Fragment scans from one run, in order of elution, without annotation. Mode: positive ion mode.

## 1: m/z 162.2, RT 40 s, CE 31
Dominant [above 50% of base peak]:
60.2, 103.1
Major [15-50%]:
102.1
Minor [4-15%]:
85.1, 104.1
Trace [below 4%]:
61.2, 162.3

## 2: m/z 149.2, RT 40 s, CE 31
Dominant [above 50% of base peak]:
130.1
Major [15-50%]:
102.1
Minor [4-15%]:
131.1

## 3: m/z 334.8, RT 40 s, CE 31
Dominant [above 50% of base peak]:
261.0
Major [15-50%]:
173.0
Minor [4-15%]:
99.0, 163.1, 243.0
Trace [below 4%]:
155.2

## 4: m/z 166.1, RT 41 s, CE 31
Dominant [above 50% of base peak]:
75.1, 149.1
Major [15-50%]:
74.1
Minor [4-15%]:
56.2, 102.1, 131.1, 147.9
Trace [below 4%]:
120.0

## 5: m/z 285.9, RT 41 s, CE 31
Dominant [above 50% of base peak]:
268.0

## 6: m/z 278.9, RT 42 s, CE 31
Dominant [above 50% of base peak]:
260.9
Major [15-50%]:
243.0
Minor [4-15%]:
221.2
Trace [below 4%]:
205.0, 225.1, 226.1, 244.1

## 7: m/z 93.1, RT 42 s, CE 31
Dominant [above 50% of base peak]:
75.2
Minor [4-15%]:
57.1

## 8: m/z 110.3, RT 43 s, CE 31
Dominant [above 50% of base peak]:
93.1
Minor [4-15%]:
81.1, 82.2, 101.2
Trace [below 4%]:
67.1, 68.3, 83.2

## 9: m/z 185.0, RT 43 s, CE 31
Dominant [above 50% of base peak]:
93.2
Trace [below 4%]:
75.1

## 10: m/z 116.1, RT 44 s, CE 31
Dominant [above 50% of base peak]:
70.1

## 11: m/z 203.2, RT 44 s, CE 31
Dominant [above 50% of base peak]:
116.1, 158.1
Major [15-50%]:
88.2
Minor [4-15%]:
70.1, 115.3, 133.2, 159.2, 172.2, 185.1
Trace [below 4%]:
117.2, 186.0

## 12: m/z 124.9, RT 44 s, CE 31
Dominant [above 50% of base peak]:
82.1, 97.2, 107.1
Major [15-50%]:
68.2, 81.4, 95.2, 96.2, 106.0, 108.1, 125.1
Minor [4-15%]:
57.0, 60.2, 69.1, 70.1, 79.3, 83.2, 94.2, 97.9
Trace [below 4%]:
58.2, 84.0, 93.1

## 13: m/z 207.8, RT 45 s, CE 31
Dominant [above 50% of base peak]:
189.1, 190.0
Major [15-50%]:
133.1, 134.1, 151.1, 162.1, 164.2, 179.2, 180.1
Minor [4-15%]:
88.2, 105.1, 137.2, 146.1, 147.0, 149.1, 159.1, 160.0, 161.0, 171.2, 172.2, 191.0, 199.3

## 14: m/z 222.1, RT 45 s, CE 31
Dominant [above 50% of base peak]:
204.1

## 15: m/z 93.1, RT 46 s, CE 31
Dominant [above 50% of base peak]:
75.2
Minor [4-15%]:
57.1

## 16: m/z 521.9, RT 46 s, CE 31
Dominant [above 50% of base peak]:
324.9, 486.8
Major [15-50%]:
486.0, 504.2
Minor [4-15%]:
342.9, 359.0, 504.9
Trace [below 4%]:
279.9, 281.2, 283.2, 342.1, 385.1, 393.0, 410.0, 423.0, 429.1, 450.3, 502.3

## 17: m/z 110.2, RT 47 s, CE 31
Dominant [above 50% of base peak]:
93.1
Trace [below 4%]:
101.2

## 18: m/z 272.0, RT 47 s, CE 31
Dominant [above 50% of base peak]:
254.9
Minor [4-15%]:
93.1, 254.3

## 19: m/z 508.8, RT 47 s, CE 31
Dominant [above 50% of base peak]:
254.9
Major [15-50%]:
416.1
Minor [4-15%]:
163.3, 325.0, 346.5, 347.2, 382.7, 416.9, 472.2, 491.2
Trace [below 4%]:
338.2, 354.9, 402.5, 490.0

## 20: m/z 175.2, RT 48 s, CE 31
Dominant [above 50% of base peak]:
112.1, 129.0
Major [15-50%]:
157.1
Trace [below 4%]:
70.2, 113.1, 115.1, 116.2, 158.1

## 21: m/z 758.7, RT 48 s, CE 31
Dominant [above 50% of base peak]:
253.7, 414.9, 429.9, 506.2
Major [15-50%]:
251.2, 265.0, 355.3, 440.9
Minor [4-15%]:
271.1, 335.0, 342.8, 607.0, 723.1

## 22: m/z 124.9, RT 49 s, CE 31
Dominant [above 50% of base peak]:
97.1, 107.1
Major [15-50%]:
68.1, 69.2, 79.1, 80.2, 81.1, 96.1, 106.0, 108.1, 125.1
Minor [4-15%]:
67.4, 82.3, 83.2, 89.1, 95.3, 98.0, 109.3, 110.4
Trace [below 4%]:
55.3, 70.0, 88.0

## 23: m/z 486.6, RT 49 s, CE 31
Dominant [above 50% of base peak]:
296.0, 325.0, 331.3, 468.1, 469.3
Major [15-50%]:
232.9, 235.2, 236.9, 256.1, 275.2, 282.2, 305.3, 335.5, 340.2, 346.3, 349.1, 387.8, 389.5, 397.2, 399.3, 423.4, 424.4

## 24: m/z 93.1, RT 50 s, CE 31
Dominant [above 50% of base peak]:
75.2
Minor [4-15%]:
57.1

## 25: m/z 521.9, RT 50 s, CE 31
Dominant [above 50% of base peak]:
325.0, 486.7
Major [15-50%]:
485.8, 504.7
Minor [4-15%]:
342.8
Trace [below 4%]:
503.6

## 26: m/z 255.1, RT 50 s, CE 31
Dominant [above 50% of base peak]:
123.2

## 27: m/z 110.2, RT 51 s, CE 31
Dominant [above 50% of base peak]:
93.1
Minor [4-15%]:
67.2, 81.2, 82.3
Trace [below 4%]:
83.1, 110.0

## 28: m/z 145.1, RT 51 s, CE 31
Dominant [above 50% of base peak]:
85.1, 127.0
Minor [4-15%]:
86.2, 99.2, 103.1

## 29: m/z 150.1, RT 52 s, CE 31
Dominant [above 50% of base peak]:
131.1, 132.1, 150.1
Major [15-50%]:
103.2, 121.1, 123.1, 133.1
Minor [4-15%]:
73.2, 90.1, 104.1, 105.1, 107.2, 114.2, 122.2, 130.2, 135.2
Trace [below 4%]:
71.1, 83.2, 100.1, 102.2, 108.4, 113.2

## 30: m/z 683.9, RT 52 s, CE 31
Dominant [above 50% of base peak]:
486.7, 648.8
Major [15-50%]:
324.8, 429.0, 486.0, 666.1, 667.0
Minor [4-15%]:
341.3, 487.3, 504.9, 647.8
Trace [below 4%]:
271.0, 358.7, 503.7

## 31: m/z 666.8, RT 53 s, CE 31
Dominant [above 50% of base peak]:
443.2, 486.9
Major [15-50%]:
439.2, 444.3, 456.3, 483.0, 548.9, 573.5, 584.5, 585.6, 649.6
Minor [4-15%]:
325.1, 445.2, 463.5, 493.2, 532.8, 538.4, 640.6

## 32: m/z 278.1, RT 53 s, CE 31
Dominant [above 50% of base peak]:
260.1

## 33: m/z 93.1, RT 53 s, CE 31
Dominant [above 50% of base peak]:
75.2
Minor [4-15%]:
57.1

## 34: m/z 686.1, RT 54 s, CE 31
Dominant [above 50% of base peak]:
353.2, 596.2, 605.3
Major [15-50%]:
486.8, 487.8, 506.1, 515.1, 524.2, 596.8, 649.2
Minor [4-15%]:
263.2, 272.2, 324.9, 326.1, 353.8, 425.1, 515.8, 575.3, 649.9, 656.3, 667.8, 677.2

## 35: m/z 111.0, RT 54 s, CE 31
Dominant [above 50% of base peak]:
69.1, 83.2, 93.1
Major [15-50%]:
67.1, 68.1
Minor [4-15%]:
55.2, 81.2, 82.5, 110.6, 111.3
Trace [below 4%]:
65.1, 84.0, 86.8, 91.0, 91.9, 94.2, 102.1

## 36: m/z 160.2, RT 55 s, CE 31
Dominant [above 50% of base peak]:
60.1, 101.1
Minor [4-15%]:
83.0, 102.2
Trace [below 4%]:
55.1, 61.2, 142.1

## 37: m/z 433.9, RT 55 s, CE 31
Dominant [above 50% of base peak]:
416.8
Major [15-50%]:
255.0, 324.9, 416.2
Minor [4-15%]:
353.2
Trace [below 4%]:
414.9

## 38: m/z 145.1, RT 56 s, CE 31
Dominant [above 50% of base peak]:
85.2, 127.1
Minor [4-15%]:
86.1, 99.1, 103.2

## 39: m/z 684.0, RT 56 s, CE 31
Dominant [above 50% of base peak]:
325.1, 486.7
Major [15-50%]:
486.0, 648.8
Minor [4-15%]:
324.4, 504.9, 648.0, 666.4, 667.1
Trace [below 4%]:
289.1, 429.0, 504.1

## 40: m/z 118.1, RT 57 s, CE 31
Dominant [above 50% of base peak]:
72.1

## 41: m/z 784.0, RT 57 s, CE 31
Dominant [above 50% of base peak]:
324.9, 486.7
Major [15-50%]:
486.0
Minor [4-15%]:
271.0, 288.8, 504.6, 648.9, 666.9
Trace [below 4%]:
648.2

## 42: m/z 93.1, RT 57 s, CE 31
Dominant [above 50% of base peak]:
75.2
Major [15-50%]:
74.1
Minor [4-15%]:
56.8

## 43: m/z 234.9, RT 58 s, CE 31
Dominant [above 50% of base peak]:
118.1
Minor [4-15%]:
217.1
Trace [below 4%]:
72.1, 179.1

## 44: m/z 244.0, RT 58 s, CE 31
Dominant [above 50% of base peak]:
112.2

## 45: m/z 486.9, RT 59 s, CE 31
Dominant [above 50% of base peak]:
244.0

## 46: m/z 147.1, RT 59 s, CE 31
Dominant [above 50% of base peak]:
87.0, 104.1, 128.1, 129.1
Major [15-50%]:
86.1
Minor [4-15%]:
60.2, 88.1, 130.1
Trace [below 4%]:
105.1, 111.1

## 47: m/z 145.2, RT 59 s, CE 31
Dominant [above 50% of base peak]:
85.1, 87.1, 104.1, 127.0, 128.2
Major [15-50%]:
86.1, 129.1
Minor [4-15%]:
60.1, 99.2
Trace [below 4%]:
111.1

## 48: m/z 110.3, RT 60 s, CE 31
Dominant [above 50% of base peak]:
83.2, 93.0
Major [15-50%]:
68.1, 82.1, 94.1
Minor [4-15%]:
67.1, 68.9
Trace [below 4%]:
54.3, 84.3, 95.2

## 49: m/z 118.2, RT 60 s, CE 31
Dominant [above 50% of base peak]:
72.1

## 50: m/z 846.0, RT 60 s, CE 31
Dominant [above 50% of base peak]:
486.0, 666.7
Major [15-50%]:
486.7, 648.7, 662.6, 723.4, 809.9, 810.8, 817.6
Minor [4-15%]:
815.9, 829.5

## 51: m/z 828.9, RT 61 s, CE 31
Dominant [above 50% of base peak]:
486.7, 648.7, 810.6
Major [15-50%]:
282.9, 324.8, 485.1
Minor [4-15%]:
612.3

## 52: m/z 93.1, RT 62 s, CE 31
Dominant [above 50% of base peak]:
75.0
Minor [4-15%]:
57.1

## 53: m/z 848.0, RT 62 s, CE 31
Dominant [above 50% of base peak]:
434.2, 758.3, 767.3
Major [15-50%]:
344.2, 353.2, 648.8, 649.8, 668.0, 686.3, 810.8, 811.8, 818.3, 828.9, 829.9
Minor [4-15%]:
434.8, 486.9, 487.8, 596.3, 666.8, 677.2, 747.2, 828.3

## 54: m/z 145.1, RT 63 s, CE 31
Dominant [above 50% of base peak]:
85.1, 127.1
Minor [4-15%]:
86.1, 99.2, 103.1

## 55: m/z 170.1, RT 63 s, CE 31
Dominant [above 50% of base peak]:
124.1
Major [15-50%]:
153.0

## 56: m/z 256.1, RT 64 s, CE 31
Dominant [above 50% of base peak]:
156.0, 238.1
Major [15-50%]:
180.1, 188.1, 213.1
Minor [4-15%]:
83.1, 152.1, 170.1, 198.1, 210.1, 214.1, 239.1
Trace [below 4%]:
113.2, 143.2, 154.2, 157.2, 171.1, 181.1, 189.2, 195.1, 220.1, 228.2

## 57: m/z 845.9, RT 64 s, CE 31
Dominant [above 50% of base peak]:
648.9, 666.9, 828.9
Major [15-50%]:
486.2, 487.0, 642.5, 675.9, 684.5, 826.4, 827.5
Minor [4-15%]:
715.6, 753.4, 786.4, 810.6

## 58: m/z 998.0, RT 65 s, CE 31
Dominant [above 50% of base peak]:
325.0, 486.7, 648.8
Major [15-50%]:
485.9
Minor [4-15%]:
648.1, 666.7, 810.8, 828.8
Trace [below 4%]:
289.0, 450.7, 504.2, 810.2

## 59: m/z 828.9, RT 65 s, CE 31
Dominant [above 50% of base peak]:
324.9, 486.7
Major [15-50%]:
648.4, 649.1, 810.8
Minor [4-15%]:
270.9, 467.4, 485.9, 504.5, 612.9, 666.9, 810.1, 818.4
Trace [below 4%]:
289.0, 306.8, 342.9, 413.1, 765.1, 809.0, 811.5

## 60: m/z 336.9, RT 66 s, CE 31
Dominant [above 50% of base peak]:
169.2

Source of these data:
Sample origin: Rattus norvegicus
MS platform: Thermo Q Exactive Orbitrap
This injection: material: brain tissue; method: positive mode, reversed phase C18-PFP; chromatography: Reversed phase; ACE Excel 2 C18-PFP (100 x 2.1mm, 2um)
Dataset: Cocaine administration and withdrawal
Accession: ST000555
